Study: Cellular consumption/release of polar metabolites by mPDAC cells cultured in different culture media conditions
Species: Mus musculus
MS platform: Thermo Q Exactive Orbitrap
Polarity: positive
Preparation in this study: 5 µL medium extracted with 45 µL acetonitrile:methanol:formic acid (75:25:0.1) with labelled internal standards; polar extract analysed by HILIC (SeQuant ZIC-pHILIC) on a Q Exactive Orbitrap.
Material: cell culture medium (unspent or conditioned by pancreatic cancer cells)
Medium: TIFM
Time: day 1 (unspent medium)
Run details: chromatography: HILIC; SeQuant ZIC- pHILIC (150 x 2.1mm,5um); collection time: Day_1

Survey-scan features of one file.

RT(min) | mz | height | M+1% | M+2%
1.98 | 651.539 | 1.6e6 | - | -
1.98 | 768.538 | 1.5e6 | 66 | -
1.98 | 355.285 | 1.4e6 | - | -
2.00 | 614.572 | 1.1e6 | - | -
2.02 | 685.578 | 2.1e7 | - | -
2.02 | 704.584 | 5.0e6 | 40 | 14
2.02 | 76.285 | 3.5e6 | - | -
2.02 | 732.617 | 3.1e6 | - | -
2.02 | 691.529 | 2.9e6 | - | -
2.02 | 336.312 | 1.7e6 | - | -
2.02 | 757.669 | 1.6e6 | - | -
2.02 | 76.397 | 1.6e6 | - | -
2.02 | 404.221 | 1.5e6 | 21 | -
2.02 | 720.565 | 1.3e6 | 35 | -
2.02 | 279.160 | 1.3e6 | - | -
2.04 | 415.212 | 1.6e7 | 25 | 5
2.04 | 313.274 | 1.2e6 | - | -
2.04 | 292.285 | 1.2e6 | - | -
2.04 | 392.338 | 1.1e6 | - | -
2.05 | 686.574 | 8.4e7 | 42 | 10
2.05 | 432.239 | 3.2e7 | 26 | 4
2.05 | 658.544 | 4.3e6 | - | -
2.05 | 524.373 | 2.5e6 | - | -
2.05 | 374.308 | 1.7e6 | - | -
2.05 | 770.502 | 1.7e6 | 42 | -
2.05 | 387.181 | 1.6e6 | - | -
2.05 | 349.315 | 1.1e6 | - | -
2.05 | 387.194 | 1.1e6 | - | -
2.07 | 404.208 | 5.4e6 | 28 | -
2.07 | 331.285 | 2.4e6 | - | -
2.07 | 733.620 | 1.5e6 | 33 | -
2.09 | 362.291 | 1.2e6 | - | -
2.11 | 692.533 | 1.2e6 | 23 | -
2.13 | 288.254 | 1.9e6 | - | -
2.13 | 659.547 | 1.4e6 | 30 | -
2.15 | 522.357 | 3.3e6 | 27 | -
2.15 | 544.342 | 2.5e6 | 36 | -
2.15 | 544.413 | 1.1e6 | - | -
2.21 | 496.341 | 5.3e6 | 23 | -
2.21 | 452.285 | 2.3e6 | - | -
2.29 | 230.248 | 2.0e6 | 14 | -
2.37 | 388.255 | 1.2e6 | 22 | -
2.39 | 344.229 | 2.4e6 | 13 | -
2.45 | 300.202 | 4.4e6 | 12 | -
2.49 | 192.160 | 5.9e7 | 9 | -
2.49 | 256.176 | 6.4e6 | 11 | 2
2.49 | 239.149 | 5.1e6 | 10 | 2
2.49 | 299.150 | 2.4e6 | 17 | -
2.49 | 174.149 | 2.3e6 | 7 | -
2.49 | 316.176 | 1.6e6 | 16 | -
2.49 | 256.166 | 1.3e6 | 15 | -
2.51 | 239.140 | 4.9e6 | 13 | 2
2.51 | 321.131 | 1.3e6 | 17 | -
2.53 | 195.123 | 3.8e6 | 8 | -
2.53 | 212.150 | 2.0e6 | 8 | 5
2.55 | 353.267 | 1.4e6 | 22 | -
2.55 | 105.043 | 1.1e6 | 6 | -
2.59 | 212.096 | 1.2e7 | 7 | -
2.59 | 252.108 | 1.3e6 | 12 | -
2.63 | 257.064 | 4.3e6 | 10 | 1
2.65 | 104.071 | 6.8e6 | - | -
2.65 | 171.113 | 5.5e6 | 9 | -
2.65 | 190.108 | 2.5e6 | 11 | -
2.65 | 336.361 | 1.3e6 | - | -
2.75 | 198.053 | 3.2e6 | 5 | -
2.75 | 222.053 | 2.6e6 | 8 | -
2.75 | 181.026 | 1.8e6 | 6 | -
2.89 | 309.134 | 7.5e6 | - | -
2.99 | 104.071 | 6.5e6 | - | -
3.03 | 129.076 | 2.9e6 | - | -
3.25 | 129.076 | 1.0e7 | - | -
3.45 | 129.076 | 1.3e7 | - | -
3.47 | 284.332 | 1.2e6 | 16 | -
3.51 | 202.181 | 7.7e6 | 11 | -
3.51 | 239.139 | 5.0e6 | 14 | -
3.51 | 257.064 | 1.8e6 | - | -
3.51 | 190.128 | 1.7e6 | - | -
3.51 | 304.301 | 1.4e6 | - | -
3.51 | 141.079 | 1.2e6 | - | -
3.53 | 123.056 | 7.3e8 | 7 | -
3.53 | 129.076 | 2.3e8 | - | -
3.53 | 309.134 | 2.6e7 | - | -
3.53 | 163.118 | 1.4e7 | - | -
3.53 | 128.072 | 8.4e6 | - | -
3.53 | 131.091 | 5.2e6 | - | -
3.53 | 164.082 | 5.2e6 | 9 | -
3.53 | 124.053 | 4.6e6 | 6 | -
3.53 | 124.087 | 4.6e6 | - | -
3.53 | 149.102 | 2.5e6 | - | -
3.53 | 308.131 | 1.9e6 | - | -
3.53 | 130.073 | 1.6e6 | - | -
3.53 | 172.134 | 1.5e6 | - | -
3.53 | 81.045 | 1.4e6 | 7 | -
3.53 | 113.071 | 1.4e6 | - | -
3.53 | 256.166 | 1.3e6 | 12 | -
3.55 | 171.150 | 7.6e6 | 9 | -
3.55 | 170.102 | 1.5e6 | - | -
3.55 | 79.042 | 1.1e6 | - | -
3.57 | 83.061 | 2.3e6 | - | -
3.57 | 123.049 | 1.6e6 | - | -
3.59 | 118.087 | 4.7e6 | 6 | -
3.59 | 190.050 | 1.1e6 | - | -
3.61 | 196.070 | 2.7e6 | - | -
3.63 | 83.061 | 1.6e6 | - | -
3.65 | 144.983 | 9.3e6 | 3 | 36
3.67 | 175.109 | 1.4e6 | - | -
3.77 | 166.072 | 1.1e6 | 2 | -
3.81 | 148.043 | 2.1e6 | 5 | 5
3.93 | 83.061 | 1.5e6 | - | -
3.93 | 81.045 | 1.3e6 | - | -
4.10 | 170.082 | 4.0e6 | 8 | -
4.10 | 150.113 | 2.7e6 | 6 | -
4.16 | 139.051 | 5.3e6 | 6 | -
4.26 | 104.071 | 6.7e6 | 4 | -
4.36 | 104.071 | 7.5e6 | - | -
4.36 | 234.078 | 1.3e6 | 8 | 5
4.52 | 283.123 | 2.4e7 | - | -
4.52 | 268.105 | 3.0e6 | 12 | -
4.52 | 83.061 | 1.6e6 | - | -
4.52 | 123.056 | 1.5e6 | - | -
4.54 | 282.120 | 1.8e6 | - | -
4.54 | 146.064 | 1.5e6 | - | -
4.68 | 104.071 | 6.1e6 | - | -
4.80 | 325.129 | 2.5e6 | - | -
4.84 | 104.071 | 6.2e6 | - | -
4.84 | 136.062 | 2.4e6 | 6 | -
4.84 | 120.104 | 1.7e6 | - | -
4.86 | 141.079 | 2.1e7 | - | -
4.94 | 83.061 | 1.5e6 | - | -
5.08 | 114.069 | 4.9e6 | 6 | -
5.08 | 114.072 | 2.4e6 | 12 | -
5.08 | 88.076 | 1.8e6 | 7 | -
5.08 | 114.073 | 1.1e6 | - | -
5.10 | 115.064 | 4.2e6 | 6 | -
5.10 | 81.045 | 1.5e6 | - | -
5.12 | 228.123 | 1.4e6 | - | -
5.14 | 114.067 | 4.1e8 | 0 | -
5.14 | 227.126 | 7.8e7 | 8 | -
5.14 | 230.145 | 2.7e7 | 7 | -
5.14 | 115.070 | 2.0e7 | 1 | 1
5.14 | 149.102 | 1.8e6 | - | -
5.16 | 117.085 | 8.8e7 | 3 | -
5.16 | 233.163 | 2.1e6 | 7 | -
5.16 | 83.061 | 2.0e6 | 8 | -
5.16 | 136.049 | 1.5e6 | - | -
5.16 | 333.177 | 1.4e6 | 14 | -
5.18 | 220.119 | 2.5e7 | 9 | -
5.18 | 229.149 | 3.8e6 | - | -
5.18 | 114.054 | 1.3e6 | - | -
5.18 | 114.077 | 1.2e6 | - | -
5.40 | 166.078 | 1.3e6 | - | -
5.44 | 166.087 | 2.1e8 | 10 | -
5.44 | 120.081 | 1.8e7 | 9 | -
5.44 | 194.085 | 1.4e6 | 10 | -
5.46 | 212.096 | 2.2e7 | 7 | 4
5.46 | 207.113 | 4.0e6 | 13 | -
5.46 | 175.117 | 2.2e6 | - | -
5.48 | 166.081 | 1.4e6 | - | -
5.48 | 166.094 | 1.3e6 | - | -
5.50 | 338.342 | 2.0e6 | - | -
5.56 | 182.103 | 1.4e6 | - | -
5.74 | 302.125 | 4.7e6 | 15 | -
5.74 | 150.086 | 2.3e6 | - | -
5.74 | 144.066 | 1.9e6 | - | -
5.78 | 345.088 | 2.4e6 | 26 | -
5.82 | 200.055 | 4.2e6 | - | -
5.82 | 250.105 | 2.2e6 | - | -
5.84 | 164.045 | 1.1e6 | - | -
5.86 | 137.042 | 3.7e6 | - | -
5.86 | 175.002 | 2.0e6 | - | -
5.88 | 159.028 | 2.5e7 | 6 | -
5.88 | 228.098 | 6.5e6 | 11 | -
5.88 | 364.137 | 4.5e6 | 15 | -
5.88 | 112.051 | 2.4e6 | - | -
5.88 | 278.102 | 1.8e6 | - | -
5.88 | 137.029 | 1.3e6 | - | -
5.88 | 137.055 | 1.3e6 | - | -
5.90 | 273.085 | 1.6e7 | 11 | -
5.90 | 240.110 | 9.4e6 | 11 | -
5.90 | 295.067 | 8.8e6 | 9 | -
5.90 | 154.073 | 8.6e6 | 5 | -
5.90 | 178.073 | 4.5e6 | 9 | -
5.92 | 137.046 | 6.0e8 | 6 | -
5.92 | 142.063 | 2.9e7 | - | -
5.92 | 138.043 | 7.7e6 | 5 | -
5.92 | 83.061 | 1.9e6 | - | -
5.96 | 130.159 | 5.7e6 | 9 | -
6.02 | 137.042 | 3.1e6 | - | -
6.06 | 268.141 | 5.9e7 | 11 | 1
6.06 | 273.158 | 2.5e6 | 21 | -
6.08 | 132.087 | 1.1e6 | - | -
6.10 | 132.096 | 2.7e6 | - | -
6.10 | 132.096 | 1.3e6 | - | -
6.12 | 134.118 | 2.0e6 | 10 | -
6.14 | 86.097 | 1.7e7 | 4 | -
6.14 | 219.126 | 2.4e6 | - | -
6.16 | 132.102 | 5.8e8 | 0 | -
6.16 | 133.106 | 3.8e7 | 2 | 1
6.16 | 173.129 | 9.3e6 | 8 | -
6.16 | 209.093 | 3.0e6 | 13 | -
6.16 | 370.234 | 2.0e6 | 25 | -
6.18 | 212.096 | 3.2e7 | 6 | 4
6.18 | 86.097 | 2.1e7 | 4 | -
6.18 | 138.122 | 3.0e6 | - | -
6.18 | 194.085 | 1.9e6 | - | -
6.20 | 132.106 | 4.5e6 | - | -
6.20 | 132.107 | 3.7e6 | - | -
6.20 | 276.196 | 1.1e6 | - | -
6.22 | 132.089 | 1.2e6 | - | -
6.23 | 132.118 | 1.1e6 | - | -
6.25 | 132.098 | 2.2e6 | - | -
6.37 | 124.087 | 1.1e6 | - | -
6.39 | 204.136 | 2.4e6 | 23 | -
6.39 | 204.149 | 1.3e6 | - | -
6.39 | 204.108 | 1.1e6 | - | -
6.41 | 85.029 | 2.5e6 | - | -
6.43 | 204.124 | 7.8e8 | 10 | 1
6.43 | 205.122 | 2.3e6 | - | -
6.43 | 116.064 | 1.2e6 | - | -
6.47 | 167.093 | 1.0e7 | - | -
6.47 | 185.165 | 2.6e6 | 13 | -
6.49 | 162.077 | 1.9e6 | - | -
6.49 | 127.073 | 1.4e6 | - | -
6.53 | 168.097 | 4.1e6 | - | -
6.57 | 86.097 | 9.8e6 | 6 | -
6.59 | 118.092 | 7.4e6 | - | -
6.59 | 132.106 | 2.0e6 | - | -
6.59 | 159.504 | 1.2e6 | - | -
6.61 | 118.091 | 1.7e7 | - | -
6.61 | 138.122 | 2.9e6 | - | -
6.61 | 132.108 | 2.4e6 | - | -
6.63 | 118.081 | 6.8e6 | - | -
6.63 | 118.075 | 4.3e6 | - | -
6.63 | 118.093 | 4.2e6 | - | -
6.65 | 119.084 | 7.9e6 | - | -
6.65 | 404.172 | 1.6e6 | - | -
6.67 | 118.087 | 2.0e9 | 6 | -
6.67 | 235.166 | 2.1e7 | 11 | -
6.67 | 273.077 | 9.1e6 | 18 | -
6.67 | 400.183 | 4.7e6 | 19 | -
6.67 | 638.025 | 1.2e6 | - | -
6.69 | 176.140 | 2.0e6 | - | -
6.69 | 372.152 | 1.5e6 | - | -
6.69 | 159.507 | 1.5e6 | - | -
6.71 | 269.089 | 3.7e7 | 11 | -
6.71 | 291.071 | 7.0e6 | 14 | -
6.71 | 118.098 | 5.9e6 | - | -
6.71 | 118.073 | 4.6e6 | - | -
6.71 | 118.102 | 2.6e6 | - | -
6.71 | 295.059 | 2.2e6 | - | -
6.75 | 119.093 | 1.3e6 | - | -
6.77 | 141.034 | 7.3e6 | 8 | -
6.77 | 118.105 | 2.0e6 | - | -
6.77 | 332.097 | 1.6e6 | - | -
6.79 | 138.050 | 1.7e6 | - | -
6.81 | 418.140 | 1.9e6 | 20 | -
6.83 | 473.179 | 1.4e6 | - | -
6.85 | 104.053 | 1.7e6 | - | -
6.87 | 150.059 | 1.9e8 | 5 | 4
6.87 | 151.058 | 1.2e6 | - | -
6.89 | 133.032 | 2.4e7 | 5 | 4
6.91 | 155.075 | 2.5e6 | - | -
6.95 | 205.098 | 3.6e7 | 11 | -
6.97 | 188.071 | 2.1e7 | 11 | -
7.03 | 338.343 | 1.6e6 | - | -
7.07 | 112.051 | 1.5e6 | - | -
7.13 | 104.071 | 1.0e7 | - | -
7.15 | 112.051 | 3.7e6 | - | -
7.19 | 135.067 | 2.7e6 | - | -
7.19 | 130.050 | 1.9e6 | - | -
7.23 | 244.093 | 4.2e7 | 9 | 1
7.23 | 112.051 | 4.9e6 | 5 | -
7.23 | 487.180 | 3.4e6 | 19 | 3
7.25 | 266.076 | 1.2e6 | - | -
7.32 | 165.097 | 1.3e7 | - | -
7.32 | 147.086 | 5.1e6 | - | -
7.34 | 114.067 | 2.0e6 | - | -
7.38 | 189.088 | 7.7e6 | 7 | -
7.38 | 211.070 | 3.6e6 | 8 | -
7.47 | 139.051 | 1.9e7 | 6 | -
7.47 | 190.108 | 5.6e6 | - | -
7.51 | 104.071 | 1.2e7 | - | -
7.53 | 130.087 | 3.0e7 | - | -
7.53 | 163.081 | 2.7e6 | - | -
7.57 | 261.091 | 1.1e6 | 11 | -
7.61 | 265.159 | 6.5e6 | - | -
7.61 | 263.153 | 1.3e6 | - | -
7.63 | 130.087 | 5.4e7 | 6 | -
7.63 | 72.081 | 6.7e6 | - | -
7.65 | 136.107 | 1.7e6 | - | -
7.68 | 119.090 | 9.1e6 | 2 | -
7.68 | 72.081 | 7.8e6 | 4 | -
7.68 | 159.113 | 3.1e6 | 7 | -
7.70 | 118.087 | 1.7e8 | 0 | -
7.70 | 212.096 | 3.4e7 | - | -
7.70 | 123.103 | 5.2e6 | - | -
7.70 | 214.092 | 1.5e6 | - | -
7.72 | 251.119 | 5.6e6 | - | -
7.72 | 194.085 | 1.4e6 | 11 | 6
7.74 | 72.081 | 7.7e6 | 4 | -
7.74 | 83.061 | 1.5e6 | 7 | -
7.88 | 171.113 | 7.4e6 | - | -
7.88 | 70.065 | 5.0e6 | - | -
7.90 | 74.079 | 2.6e6 | - | -
7.92 | 70.065 | 6.9e6 | - | -
7.94 | 116.066 | 3.2e6 | - | -
7.94 | 121.083 | 1.8e6 | - | -
7.94 | 116.059 | 1.6e6 | - | -
7.96 | 183.116 | 1.0e7 | - | -
7.96 | 116.082 | 1.5e6 | - | -
8.00 | 70.065 | 1.3e7 | 5 | -
8.00 | 157.098 | 4.3e6 | 11 | -
8.00 | 241.168 | 1.2e6 | - | -
8.02 | 116.071 | 6.5e8 | 0 | -
8.02 | 121.088 | 3.2e8 | 0 | -
8.02 | 117.074 | 3.8e7 | 2 | 1
8.02 | 120.084 | 9.1e6 | - | -
8.02 | 231.135 | 5.1e6 | 15 | -
8.02 | 74.079 | 4.9e6 | - | -
8.02 | 236.151 | 4.2e6 | 7 | -
8.04 | 162.114 | 2.4e6 | - | -
8.04 | 327.159 | 1.4e6 | 19 | -
8.04 | 198.090 | 1.3e6 | - | -
8.06 | 116.056 | 1.3e6 | - | -
8.08 | 122.082 | 9.1e6 | 4 | -
8.10 | 189.124 | 6.0e6 | 10 | -
8.10 | 438.228 | 1.6e6 | - | -
8.10 | 197.151 | 1.5e6 | - | -
8.16 | 158.093 | 1.9e6 | - | -
8.16 | 83.061 | 1.7e6 | 5 | -
8.16 | 361.120 | 1.2e6 | - | -
8.16 | 509.222 | 1.2e6 | - | -
8.18 | 345.146 | 2.2e7 | 1 | 2
8.18 | 344.151 | 4.6e6 | - | -
8.18 | 105.043 | 2.9e6 | - | -
8.18 | 323.164 | 2.8e6 | - | -
8.18 | 510.218 | 2.2e6 | - | -
8.18 | 339.195 | 2.1e6 | - | -
8.18 | 504.239 | 1.2e6 | 15 | -
8.20 | 180.075 | 3.6e7 | - | -
8.20 | 340.191 | 8.2e6 | - | -
8.20 | 221.102 | 1.9e6 | - | -
8.20 | 279.094 | 1.6e6 | - | -
8.20 | 155.093 | 1.3e6 | - | -
8.20 | 175.120 | 1.3e6 | - | -
8.20 | 179.072 | 1.1e6 | - | -
8.22 | 182.082 | 4.6e7 | 9 | -
8.24 | 136.076 | 5.1e6 | 9 | -
8.24 | 165.055 | 4.3e6 | 11 | -
8.24 | 234.078 | 4.2e6 | 7 | 6
8.28 | 284.049 | 1.9e6 | - | -
8.34 | 194.118 | 1.5e6 | - | -
8.44 | 162.120 | 8.1e6 | - | -
8.44 | 162.135 | 1.3e6 | - | -
8.47 | 162.113 | 1.2e9 | 8 | 1
8.47 | 163.110 | 3.7e6 | - | -
8.51 | 162.119 | 9.5e6 | - | -
8.57 | 144.102 | 7.6e6 | 8 | -
8.59 | 106.087 | 2.0e6 | - | -
8.61 | 399.177 | 1.3e6 | - | -
8.63 | 385.130 | 1.6e6 | - | -
8.67 | 104.071 | 2.1e7 | 4 | -
8.67 | 171.071 | 2.1e7 | - | -
8.69 | 166.054 | 1.2e7 | 5 | 4
8.69 | 108.084 | 1.6e6 | - | -
8.75 | 106.087 | 6.5e6 | 4 | -
8.79 | 235.121 | 1.9e6 | - | -
9.03 | 90.055 | 4.5e6 | 2 | -
9.11 | 137.083 | 2.6e6 | - | -
9.13 | 713.068 | 1.7e6 | 9 | 77
9.13 | 711.071 | 1.4e6 | 10 | -
9.19 | 124.071 | 3.7e6 | - | -
9.23 | 180.108 | 3.1e6 | - | -
9.23 | 198.098 | 1.2e6 | - | -
9.25 | 212.096 | 3.3e7 | 8 | 4
9.25 | 137.083 | 1.8e7 | - | -
9.25 | 130.108 | 4.0e6 | - | -
9.25 | 203.053 | 1.5e6 | 9 | -
9.25 | 302.072 | 1.2e6 | - | -
9.27 | 148.118 | 2.3e7 | - | -
9.29 | 190.108 | 2.6e6 | 12 | -
9.33 | 120.066 | 1.2e8 | 4 | -
9.33 | 104.071 | 9.6e6 | - | -
9.33 | 124.079 | 7.0e6 | - | -
9.33 | 102.055 | 3.6e6 | - | -
9.33 | 74.060 | 2.3e6 | - | -
9.33 | 332.148 | 1.1e6 | - | -
9.33 | 88.076 | 1.1e6 | - | -
9.35 | 156.077 | 2.5e8 | 6 | -
9.35 | 162.097 | 6.2e7 | - | -
9.35 | 161.094 | 2.8e6 | - | -
9.37 | 124.071 | 7.1e6 | - | -
9.37 | 110.072 | 2.9e6 | - | -
9.37 | 157.074 | 2.5e6 | - | -
9.37 | 336.088 | 2.3e6 | - | -
9.37 | 178.059 | 1.8e6 | - | -
9.37 | 115.088 | 1.6e6 | - | -
9.39 | 122.073 | 2.5e7 | - | -
9.43 | 362.085 | 6.3e6 | - | -
9.45 | 258.111 | 2.7e8 | 10 | 1
